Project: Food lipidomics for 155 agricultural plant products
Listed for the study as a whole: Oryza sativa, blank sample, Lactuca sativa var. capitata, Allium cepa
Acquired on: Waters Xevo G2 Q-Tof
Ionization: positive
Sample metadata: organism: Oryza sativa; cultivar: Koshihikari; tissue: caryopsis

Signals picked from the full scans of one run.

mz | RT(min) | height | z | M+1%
193.148 | 9.51 | 9.8e2 | - | -
155.108 | 9.51 | 7.1e2 | - | -
849.773 | 9.51 | 6.5e2 | - | -
977.885 | 9.51 | 6.4e2 | - | -
897.753 | 9.51 | 6.0e2 | - | -
420.317 | 9.54 | 1.4e3 | - | -
395.369 | 9.54 | 1.3e3 | - | -
190.956 | 9.54 | 1.2e3 | - | -
227.129 | 9.54 | 1.2e3 | - | -
444.408 | 9.54 | 6.8e2 | - | -
872.769 | 9.54 | 6.5e2 | - | -
207.158 | 9.54 | 6.3e2 | - | -
183.104 | 9.55 | 8.3e2 | - | -
371.313 | 9.55 | 7.0e2 | - | -
427.379 | 9.58 | 1.5e3 | - | -
188.962 | 9.58 | 1.2e3 | - | -
444.386 | 9.58 | 6.3e2 | - | -
279.161 | 9.59 | 1.8e3 | - | -
903.836 | 9.59 | 1.3e3 | - | -
921.780 | 9.59 | 1.2e3 | - | -
193.144 | 9.59 | 1.0e3 | - | -
898.777 | 9.59 | 7.4e2 | - | -
893.840 | 9.62 | 1.8e3 | - | -
922.850 | 9.62 | 1.4e3 | - | -
129.101 | 9.62 | 1.2e3 | - | -
1008.914 | 9.62 | 9.8e2 | - | -
980.855 | 9.62 | 7.4e2 | - | -
423.399 | 9.65 | 1.8e3 | - | -
995.904 | 9.65 | 1.6e3 | - | -
227.132 | 9.65 | 9.9e2 | - | -
1034.911 | 9.65 | 6.6e2 | - | -
1074.021 | 9.68 | 1.0e3 | - | -
1035.932 | 9.71 | 1.0e3 | 1 | 21
960.875 | 9.71 | 1.0e3 | 1 | 53
905.607 | 9.71 | 8.7e2 | - | -
1034.948 | 9.71 | 8.1e2 | - | -
171.145 | 9.75 | 1.2e3 | - | -
927.772 | 9.75 | 1.1e3 | - | -
1073.018 | 9.78 | 1.7e3 | - | -
1004.885 | 9.81 | 1.1e3 | 1 | 91
195.128 | 9.81 | 7.9e2 | - | -
1046.926 | 9.83 | 1.6e3 | 1 | 84
1001.881 | 9.83 | 1.6e3 | - | -
1004.904 | 9.83 | 1.1e3 | - | -
986.883 | 9.83 | 7.3e2 | 1 | 78
1001.891 | 9.86 | 1.7e3 | - | -
1000.908 | 9.86 | 1.4e3 | - | -
1060.941 | 9.86 | 9.7e2 | 1 | 56
872.754 | 9.88 | 8.4e2 | - | -
409.384 | 9.90 | 1.5e3 | - | -
893.808 | 9.90 | 8.7e2 | - | -
190.959 | 9.91 | 1.1e3 | - | -
409.370 | 9.91 | 8.9e2 | - | -
449.326 | 9.91 | 7.9e2 | - | -
137.093 | 9.92 | 1.1e3 | - | -
209.118 | 9.92 | 9.6e2 | - | -
151.096 | 9.92 | 7.8e2 | - | -
877.805 | 9.92 | 6.4e2 | - | -
195.123 | 9.94 | 1.0e3 | - | -
900.802 | 9.94 | 9.4e2 | - | -
1002.900 | 9.94 | 6.2e2 | - | -
694.627 | 9.94 | 6.0e2 | - | -
151.099 | 9.95 | 6.9e2 | - | -
111.081 | 9.95 | 6.5e2 | - | -
279.158 | 9.96 | 1.8e3 | - | -
190.954 | 9.96 | 1.4e3 | - | -
970.859 | 9.97 | 1.4e3 | - | -
114.092 | 9.97 | 9.1e2 | - | -
734.681 | 9.97 | 8.7e2 | 1 | 71
1072.962 | 9.98 | 1.2e3 | 1 | 48
874.782 | 9.98 | 1.1e3 | - | -
227.128 | 9.98 | 1.1e3 | - | -
207.155 | 9.98 | 7.8e2 | - | -
228.197 | 9.99 | 1.9e3 | - | -
920.853 | 9.99 | 1.3e3 | 1 | 30
876.803 | 9.99 | 1.2e3 | - | -
193.137 | 9.99 | 9.0e2 | - | -
985.897 | 10.00 | 1.1e3 | - | -
892.842 | 10.00 | 6.1e2 | - | -
427.377 | 10.01 | 1.7e3 | - | -
850.768 | 10.01 | 8.3e2 | - | -
393.287 | 10.01 | 1.4e3 | - | -
1023.904 | 10.01 | 8.1e2 | - | -
211.134 | 10.01 | 8.0e2 | - | -
734.692 | 10.01 | 7.0e2 | 1 | 53
449.337 | 10.02 | 1.2e3 | - | -
128.106 | 10.02 | 7.3e2 | - | -
309.228 | 10.02 | 6.8e2 | - | -
288.184 | 10.02 | 6.6e2 | - | -
399.341 | 10.05 | 1.2e3 | - | -
694.653 | 10.05 | 1.2e3 | - | -
169.086 | 10.05 | 9.2e2 | - | -
211.130 | 10.05 | 6.8e2 | - | -
237.172 | 10.05 | 6.1e2 | - | -
409.382 | 10.06 | 1.2e3 | - | -
449.344 | 10.06 | 9.2e2 | - | -
171.150 | 10.06 | 7.1e2 | - | -
252.189 | 10.06 | 6.6e2 | - | -
900.764 | 10.06 | 6.0e2 | - | -
410.382 | 10.07 | 8.3e2 | - | -
